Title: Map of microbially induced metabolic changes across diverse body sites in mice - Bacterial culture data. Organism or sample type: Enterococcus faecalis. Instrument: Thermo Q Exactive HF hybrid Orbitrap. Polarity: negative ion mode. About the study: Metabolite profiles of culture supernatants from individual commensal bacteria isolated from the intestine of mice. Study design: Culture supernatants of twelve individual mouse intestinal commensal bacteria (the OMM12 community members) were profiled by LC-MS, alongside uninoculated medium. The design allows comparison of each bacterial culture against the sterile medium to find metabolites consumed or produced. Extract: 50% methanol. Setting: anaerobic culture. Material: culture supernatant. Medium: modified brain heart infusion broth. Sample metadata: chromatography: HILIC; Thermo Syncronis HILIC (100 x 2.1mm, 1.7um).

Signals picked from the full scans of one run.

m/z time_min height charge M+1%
341.218 8.62 1.4e4 - -
245.022 8.63 1.1e5 - -
406.218 8.63 6.9e4 1 17
373.207 8.63 6.5e4 - -
137.035 8.63 6.3e4 - -
317.145 8.63 6.2e4 - -
203.928 8.63 4.5e4 1 12
306.093 8.63 4.4e4 - -
462.182 8.63 4.3e4 1 18
310.151 8.63 3.4e4 - -
114.949 8.63 3.0e4 - -
404.140 8.63 2.9e4 - -
161.045 8.63 2.7e4 - -
389.130 8.63 2.6e4 - -
228.020 8.63 2.5e4 - -
500.282 8.63 2.4e4 - -
118.050 8.63 2.4e4 - -
224.067 8.63 2.2e4 - -
402.234 8.63 2.2e4 - -
147.066 8.63 2.1e4 - -
340.161 8.63 2.1e4 - -
473.271 8.63 1.9e4 - -
502.232 8.63 1.9e4 - -
84.009 8.63 1.9e4 - -
444.172 8.63 1.8e4 - -
217.118 8.63 1.7e4 - -
207.050 8.63 1.7e4 - -
168.066 8.63 1.6e4 - -
301.041 8.63 1.4e4 - -
115.020 8.63 1.4e4 - -
253.031 8.63 1.3e4 - -
442.265 8.63 1.1e4 - -
286.025 8.65 9.9e4 - -
145.931 8.65 6.5e4 - -
322.043 8.65 6.0e4 - -
326.145 8.65 2.4e4 - -
532.235 8.65 1.9e4 - -
313.187 8.65 1.7e4 - -
171.040 8.65 1.7e4 - -
247.129 8.65 1.6e4 - -
244.140 8.66 1.9e4 - -
173.962 8.66 1.5e4 - -
444.244 8.66 1.3e4 - -
358.208 8.66 1.3e4 - -
201.051 8.66 1.1e4 - -
211.083 8.67 4.2e4 - -
172.946 8.67 3.5e4 - -
316.059 8.67 2.9e4 - -
283.103 8.67 2.7e4 - -
260.087 8.67 1.7e4 - -
300.047 8.67 1.7e4 - -
259.021 8.67 1.6e4 - -
446.260 8.67 1.5e4 - -
443.629 8.67 1.3e4 2 31
312.130 8.67 1.1e4 - -
375.114 8.68 9.6e4 1 11
282.119 8.68 7.8e4 - -
362.049 8.68 5.3e4 1 11
549.214 8.68 3.0e4 - -
268.104 8.68 2.8e4 - -
487.208 8.68 2.0e4 2 52
100.914 8.68 1.6e4 - -
455.260 8.68 1.5e4 - -
115.897 8.68 1.4e4 - -
317.181 8.68 1.1e4 - -
245.124 8.70 6.7e4 - -
469.276 8.70 4.9e4 1 24
114.988 8.70 3.5e4 - -
128.928 8.70 3.5e4 - -
97.931 8.70 2.1e4 - -
174.925 8.70 2.0e4 - -
200.934 8.70 1.6e4 - -
174.933 8.70 1.5e4 - -
102.988 8.70 1.2e4 - -
102.932 8.71 8.3e4 - -
142.928 8.71 7.9e4 - -
117.919 8.71 7.0e4 - -
129.936 8.71 6.1e4 - -
226.965 8.71 2.6e4 - -
157.967 8.71 2.3e4 - -
163.897 8.71 1.5e4 - -
160.935 8.71 1.5e4 - -
157.900 8.71 1.4e4 - -
189.920 8.71 1.4e4 - -
521.737 8.71 1.3e4 - -
83.930 8.71 1.2e4 - -
119.907 8.71 1.1e4 - -
274.140 8.72 7.9e4 - -
117.928 8.72 7.6e4 - -
302.145 8.72 2.5e4 - -
361.171 8.72 2.0e4 - -
245.946 8.72 1.7e4 - -
202.957 8.72 1.6e4 - -
303.166 8.72 1.4e4 - -
331.161 8.73 5.6e4 - -
273.155 8.73 2.7e4 - -
301.161 8.73 2.4e4 - -
345.176 8.73 2.3e4 - -
492.292 8.73 1.2e4 - -
487.250 8.73 1.2e4 - -
621.198 8.75 1.7e4 - -
84.009 8.75 1.5e4 - -
210.949 8.75 1.1e4 - -
243.930 8.76 4.2e4 - -
145.014 8.76 2.4e4 - -
395.239 8.76 2.2e4 - -
185.946 8.76 1.6e4 - -
80.963 8.76 1.5e4 - -
142.974 8.77 1.1e5 - -
194.899 8.77 1.0e5 - -
147.029 8.77 7.4e4 1 6
229.936 8.77 6.6e4 - -
88.988 8.77 6.1e4 - -
216.927 8.77 5.3e4 - -
226.829 8.77 5.1e4 - -
132.867 8.77 4.9e4 - -
198.892 8.77 4.9e4 - -
57.975 8.77 4.6e4 - -
347.156 8.77 4.3e4 - -
292.922 8.77 4.1e4 - -
188.941 8.77 3.7e4 - -
260.124 8.77 3.1e4 - -
296.819 8.77 3.0e4 - -
203.103 8.77 2.1e4 - -
180.930 8.77 1.8e4 - -
241.891 8.77 1.7e4 - -
134.865 8.77 1.7e4 - -
237.896 8.77 1.7e4 - -
129.019 8.77 1.6e4 - -
382.074 8.77 1.6e4 - -
186.933 8.77 1.5e4 - -
375.150 8.77 1.5e4 - -
224.802 8.77 1.4e4 - -
224.881 8.77 1.4e4 - -
119.975 8.77 1.3e4 - -
251.876 8.77 1.3e4 - -
136.862 8.77 1.3e4 - -
186.964 8.77 1.3e4 - -
386.276 8.77 1.2e4 - -
132.946 8.77 1.2e4 - -
390.868 8.77 1.2e4 - -
179.884 8.77 1.1e4 - -
314.904 8.77 1.1e4 - -
180.899 8.77 1.1e4 - -
165.018 8.78 8.7e4 1 6
251.912 8.78 8.2e4 - -
208.916 8.78 7.6e4 - -
296.064 8.78 5.5e4 1 9
278.898 8.78 4.8e4 - -
216.853 8.78 3.9e4 - -
164.926 8.78 2.6e4 - -
402.198 8.78 2.2e4 - -
215.066 8.78 1.7e4 - -
149.045 8.78 1.5e4 - -
248.908 8.78 1.4e4 - -
217.853 8.78 1.3e4 - -
117.019 8.78 1.3e4 - -
260.887 8.78 1.2e4 - -
310.879 8.78 1.1e4 - -
270.930 8.78 1.1e4 - -
61.988 8.79 8.4e4 - -
550.189 8.79 1.6e4 - -
515.317 8.79 1.5e4 - -
101.024 8.79 1.5e4 - -
275.124 8.80 5.5e4 - -
121.029 8.80 1.9e4 - -
117.928 8.82 9.3e4 1 7
178.948 8.82 6.3e4 - -
132.867 8.82 4.2e4 - -
242.942 8.82 3.5e4 - -
304.912 8.82 3.3e4 - -
134.864 8.82 2.5e4 - -
134.865 8.82 1.6e4 - -
282.156 8.83 6.1e4 - -
118.926 8.83 2.4e4 - -
96.952 8.83 1.8e4 - -
174.998 8.83 1.4e4 - -
195.905 8.83 1.3e4 - -
171.910 8.84 7.2e4 - -
114.934 8.84 4.3e4 - -
301.198 8.84 1.8e4 - -
273.192 8.86 2.8e4 - -
398.250 8.86 1.4e4 - -
244.967 8.87 1.5e4 - -
229.951 8.87 1.4e4 - -
100.926 8.88 5.5e4 - -
145.931 8.89 4.5e4 - -
134.864 8.89 4.2e4 - -
134.865 8.89 2.8e4 - -
530.292 8.89 1.6e4 - -
188.949 8.91 3.4e4 - -
100.914 8.91 2.0e4 - -
176.959 8.91 1.6e4 - -
569.681 8.92 1.3e4 2 64
155.951 8.92 1.2e4 - -
273.977 8.93 2.4e4 1 12
146.927 8.93 1.3e4 - -
169.952 8.93 1.1e4 - -
157.967 8.94 2.1e4 - -
172.946 8.96 2.2e4 - -
202.957 8.96 1.8e4 1 10
115.897 8.96 1.7e4 - -
173.962 8.96 1.5e4 - -
102.932 8.97 9.5e4 1 2
100.926 8.97 5.6e4 1 7
245.946 8.97 1.9e4 - -
175.957 8.97 1.6e4 - -
83.930 8.97 1.2e4 - -
578.686 8.98 3.4e4 2 42
100.952 9.01 2.1e4 - -
117.919 9.02 8.1e4 - -
100.926 9.06 6.3e4 - -
233.930 9.07 1.3e4 - -
102.937 9.08 2.0e4 - -
83.930 9.08 1.4e4 - -
116.035 9.10 2.8e4 - -
183.933 9.11 6.5e4 - -
331.106 9.11 2.4e4 - -
97.931 9.12 3.1e4 - -
100.953 9.12 1.9e4 - -
101.924 9.12 1.6e4 - -
119.924 9.12 1.4e4 - -
100.914 9.13 2.4e4 - -
115.897 9.13 2.0e4 - -
83.930 9.13 1.3e4 - -
100.952 9.16 2.2e4 - -
100.926 9.17 6.3e4 - -
146.921 9.17 5.6e4 - -
132.867 9.18 5.8e4 - -
136.862 9.18 1.4e4 - -
100.926 9.20 6.1e4 - -
115.943 9.20 1.9e4 - -
144.955 9.20 1.1e4 - -
101.941 9.23 3.0e4 - -
117.919 9.25 7.7e4 - -
100.926 9.25 5.7e4 - -
97.931 9.28 3.1e4 - -
115.897 9.28 1.8e4 - -
158.900 9.28 1.4e4 - -
146.927 9.30 2.1e4 - -
155.873 9.30 1.4e4 - -
286.094 9.30 1.1e4 - -
100.926 9.31 6.0e4 - -
129.936 9.31 3.0e4 - -
116.035 9.31 3.0e4 - -
142.928 9.32 9.9e4 - -
117.928 9.32 7.1e4 - -
331.106 9.32 2.1e4 - -
100.952 9.32 1.7e4 1 14
100.926 9.35 6.3e4 - -
100.914 9.36 2.1e4 - -
100.926 9.37 6.6e4 - -
145.931 9.37 2.8e4 - -
119.924 9.40 1.5e4 - -
173.925 9.41 1.1e5 - -
83.930 9.41 1.3e4 - -
174.925 9.42 1.3e4 - -
100.926 9.45 6.4e4 - -
100.952 9.45 2.0e4 - -
137.891 9.45 2.0e4 - -
119.924 9.45 1.4e4 - -
116.035 9.46 3.1e4 - -
83.930 9.46 1.5e4 - -
114.934 9.47 3.5e4 - -
145.926 9.47 2.1e4 - -
144.891 9.47 1.1e4 - -
96.969 9.49 6.0e4 - -
100.914 9.49 2.1e4 - -
115.897 9.49 1.8e4 - -
160.935 9.49 1.6e4 - -
116.035 9.50 2.9e4 - -
100.926 9.51 4.7e4 - -
145.931 9.54 2.2e4 - -
117.928 9.58 6.6e4 - -
331.106 9.58 1.9e4 - -
101.941 9.59 2.8e4 - -
189.920 9.59 2.7e4 - -
97.931 9.60 2.6e4 - -
115.897 9.60 1.7e4 - -
100.952 9.61 1.9e4 - -
115.943 9.61 1.7e4 - -
100.914 9.64 1.9e4 - -
117.919 9.65 7.1e4 - -
132.900 9.65 2.9e4 - -
179.055 9.65 2.2e4 - -
142.928 9.66 9.5e4 - -
136.892 9.68 1.6e4 - -
352.852 9.68 1.2e4 - -
119.924 9.73 1.2e4 - -
116.035 9.74 3.5e4 - -
179.055 9.74 2.1e4 1 7
179.891 9.75 1.2e4 - -
115.897 9.79 1.4e4 - -
100.914 9.80 1.8e4 - -
145.931 9.84 1.8e4 - -
117.919 9.85 6.1e4 - -
119.907 9.85 4.6e4 - -
312.835 9.85 4.4e4 - -
331.106 9.85 1.6e4 - -
100.926 9.87 4.7e4 - -
116.035 9.88 3.7e4 - -
328.808 9.88 3.3e4 1 2
114.934 9.88 2.6e4 - -
121.904 9.88 1.5e4 - -
100.952 9.88 1.5e4 - -
224.802 9.89 2.2e4 - -
103.040 9.89 1.5e4 - -
96.969 9.92 3.0e4 - -
101.941 9.94 2.1e4 - -
331.106 9.98 1.5e4 - -
100.914 9.99 1.4e4 - -
207.836 10.01 5.2e4 - -
96.969 10.01 2.7e4 - -
100.926 10.06 3.7e4 - -
114.934 10.06 2.2e4 - -
146.927 10.06 1.3e4 - -
117.928 10.11 4.5e4 1 7
115.897 10.12 1.2e4 - -
116.035 10.13 3.0e4 - -
96.969 10.13 2.4e4 - -
100.926 10.16 3.4e4 - -
207.836 10.23 7.0e4 - -
116.035 10.25 2.7e4 1 7
331.106 10.25 1.3e4 - -
100.926 10.28 2.8e4 - -
100.914 10.31 1.1e4 - -
96.969 10.33 1.8e4 - -
101.941 10.33 1.6e4 - -
127.870 10.33 1.6e4 - -
117.928 10.36 3.5e4 - -
142.050 10.40 1.2e4 1 5
209.833 10.41 2.6e4 - -
96.969 10.41 1.6e4 - -
217.864 10.46 4.4e4 - -
171.946 10.46 2.7e4 - -
225.896 10.46 2.7e4 - -
125.873 10.46 2.4e4 - -
114.933 10.46 1.4e4 - -
205.839 10.47 9.3e4 1 2
117.928 10.47 3.4e4 - -
97.931 10.47 1.5e4 - -
227.893 10.47 1.1e4 - -
116.035 10.49 2.5e4 1 4
101.941 10.50 1.4e4 - -
180.973 10.52 1.6e4 - -
117.928 10.59 3.1e4 1 7
100.926 10.59 2.3e4 - -
97.931 10.60 1.1e4 - -
117.928 10.70 3.0e4 - -
117.918 10.74 2.9e4 - -
116.035 10.80 2.0e4 - -
100.926 10.80 1.8e4 - -
129.936 10.84 1.6e4 - -
171.910 10.86 1.2e4 - -
100.926 10.90 1.8e4 - -
197.807 10.92 4.9e4 1 4
195.810 10.92 3.8e4 - -
257.818 10.92 1.3e4 - -
101.941 10.92 1.1e4 - -
117.918 10.93 2.9e4 - -
142.928 10.95 3.5e4 - -
200.858 10.95 2.4e4 - -
117.928 10.99 2.4e4 - -
114.933 11.04 1.2e4 - -
117.928 11.05 2.4e4 - -
142.928 11.10 3.7e4 - -
116.035 11.10 2.2e4 - -
257.818 11.12 1.2e4 - -
100.925 11.18 1.8e4 - -
100.926 11.22 1.5e4 - -
116.035 11.23 2.0e4 - -
114.933 11.23 1.2e4 - -
117.928 11.28 2.4e4 - -
117.918 11.29 2.6e4 - -
116.035 11.31 2.0e4 - -
331.106 11.31 1.2e4 - -
117.928 11.34 2.6e4 - -
116.035 11.34 2.3e4 - -
171.946 11.42 1.6e4 - -
117.918 11.43 3.0e4 - -
100.926 11.46 1.3e4 - -
96.960 11.47 1.3e4 - -
116.035 11.52 2.1e4 - -
117.919 11.53 2.8e4 - -
114.933 11.53 1.2e4 - -
100.926 11.56 1.5e4 - -
116.035 11.57 2.2e4 - -
116.920 11.62 1.1e5 - -
117.918 11.66 2.5e4 - -
116.035 11.67 2.2e4 - -
117.928 11.69 2.7e4 1 12
119.907 11.72 2.6e4 - -
117.919 11.74 2.7e4 - -
116.035 11.74 2.2e4 - -
100.926 11.74 1.5e4 - -
331.106 11.74 1.3e4 - -
117.918 11.77 2.5e4 - -
114.933 11.79 1.3e4 - -
117.928 11.80 2.3e4 - -
116.035 11.85 2.1e4 - -
100.926 11.86 1.4e4 - -
100.925 11.89 1.6e4 - -
116.035 11.90 2.1e4 - -
116.035 11.98 2.3e4 - -
